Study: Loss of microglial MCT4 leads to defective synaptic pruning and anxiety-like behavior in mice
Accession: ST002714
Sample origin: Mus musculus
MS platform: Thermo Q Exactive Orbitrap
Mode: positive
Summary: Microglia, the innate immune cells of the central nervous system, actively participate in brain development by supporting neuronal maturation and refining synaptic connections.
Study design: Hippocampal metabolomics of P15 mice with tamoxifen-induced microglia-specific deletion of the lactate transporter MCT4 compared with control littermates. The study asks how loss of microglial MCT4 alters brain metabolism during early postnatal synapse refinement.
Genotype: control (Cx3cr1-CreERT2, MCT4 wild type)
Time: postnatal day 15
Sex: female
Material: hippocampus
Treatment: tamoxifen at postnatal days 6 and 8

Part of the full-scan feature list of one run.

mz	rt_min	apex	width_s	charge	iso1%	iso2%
213.983	1.18	9.8e4	15	-	-	-
193.974	1.18	9.8e4	19	-	-	-
182.993	1.18	9.3e4	14	-	-	-
261.917	1.18	9.1e4	4	-	-	-
231.084	1.18	9.0e4	6	-	-	-
188.458	1.18	8.7e4	16	-	-	-
117.982	1.18	6.9e4	27	-	-	-
145.036	1.18	6.8e4	21	-	-	-
164.067	1.18	6.4e4	16	-	-	-
100.014	1.18	6.4e4	48	-	-	-
153.011	1.18	6.3e4	6	-	-	-
127.967	1.18	5.9e4	14	-	-	-
125.038	1.18	5.6e4	17	-	-	-
126.956	1.18	5.5e4	40	-	-	-
179.991	1.18	5.4e4	11	-	-	-
168.010	1.18	4.9e4	10	-	-	-
331.916	1.18	4.3e4	4	-	-	-
296.971	1.18	4.1e4	6	-	-	-
332.934	1.18	4.0e4	6	-	-	-
174.460	1.18	4.0e4	2	-	-	-
240.180	1.18	3.9e4	2	-	-	-
141.014	1.18	3.9e4	3	-	-	-
137.096	1.18	3.7e4	5	-	-	-
151.938	1.18	3.4e4	3	-	-	-
326.920	1.18	3.3e4	3	-	-	-
141.953	1.18	3.3e4	2	-	-	-
199.015	1.18	3.2e4	4	-	-	-
104.030	1.19	5.5e5	16	-	-	-
123.041	1.19	3.3e5	23	-	-	-
103.032	1.19	2.0e5	9	-	-	-
154.996	1.19	1.7e5	6	-	-	-
227.983	1.19	1.1e5	38	-	-	-
195.123	1.19	9.0e4	6	-	-	-
260.011	1.19	7.8e4	14	-	-	-
116.524	1.19	6.1e4	11	-	-	-
131.980	1.19	4.5e4	3	-	-	-
119.014	1.19	4.2e4	6	-	-	-
247.965	1.19	3.8e4	4	-	-	-
130.534	1.19	1.5e5	19	-	-	-
103.054	1.19	6.7e4	15	-	-	-
190.993	1.19	6.2e4	32	-	-	-
127.050	1.19	5.9e4	7	-	-	-
103.532	1.19	4.4e4	3	-	-	-
88.509	1.20	3.4e5	21	-	-	-
162.998	1.20	1.0e5	43	-	-	-
275.935	1.20	4.0e4	8	-	-	-
214.025	1.20	3.9e4	2	-	-	-
128.046	1.20	3.1e4	2	-	-	-
82.519	1.20	3.0e4	2	-	-	-
181.980	1.20	2.9e4	3	-	-	-
130.522	1.20	5.3e4	4	-	-	-
112.520	1.21	5.6e4	2	-	-	-
132.066	1.21	3.5e4	4	-	-	-
82.022	1.21	2.6e5	25	-	-	-
110.016	1.21	2.5e5	6	-	-	-
154.984	1.21	1.9e5	4	-	-	-
154.984	1.21	1.8e5	4	-	-	-
102.030	1.21	1.5e5	3	-	-	-
113.960	1.21	1.3e5	5	-	-	-
99.514	1.21	7.4e4	16	-	-	-
184.486	1.21	5.2e4	6	-	-	-
220.891	1.21	4.9e4	27	-	-	-
126.537	1.21	4.4e4	5	-	-	-
124.087	1.21	3.8e4	5	-	-	-
98.523	1.21	3.7e4	3	-	-	-
206.938	1.21	2.6e4	2	-	-	-
68.993	1.22	3.9e5	3	-	-	-
111.541	1.22	3.1e5	6	-	-	-
167.090	1.22	2.6e5	17	-	-	-
126.987	1.22	2.2e5	41	-	-	-
90.507	1.22	1.5e5	5	-	-	-
111.023	1.22	1.1e5	5	-	-	-
94.547	1.22	5.8e4	16	-	-	-
608.089	1.22	4.8e4	3	-	-	-
120.015	1.22	3.8e4	2	-	-	-
115.029	1.22	3.5e4	3	-	-	-
88.509	1.22	3.4e5	24	-	-	-
182.977	1.22	8.5e4	5	-	-	-
104.532	1.22	6.8e4	8	-	-	-
164.008	1.22	3.6e4	2	-	-	-
67.996	1.22	3.0e4	3	-	-	-
102.038	1.23	1.4e5	8	-	-	-
201.991	1.23	4.2e4	7	-	-	-
123.046	1.23	3.7e4	2	-	-	-
109.996	1.23	3.5e4	6	-	-	-
77.999	1.24	5.8e5	6	-	-	-
98.509	1.24	1.1e5	1	-	-	-
163.491	1.24	9.7e4	9	-	-	-
277.965	1.24	5.7e4	39	-	-	-
210.933	1.24	5.2e4	36	-	-	-
167.977	1.24	4.9e4	5	-	-	-
131.011	1.24	4.1e4	17	-	-	-
214.443	1.24	3.3e4	4	-	-	-
226.951	1.25	8.9e4	25	-	-	-
135.003	1.25	5.4e4	17	-	-	-
355.876	1.25	4.6e4	10	-	-	-
236.939	1.26	1.3e5	35	-	-	-
247.943	1.26	1.1e5	33	-	-	-
242.100	1.26	1.0e5	4	-	-	-
255.944	1.26	9.1e4	6	-	-	-
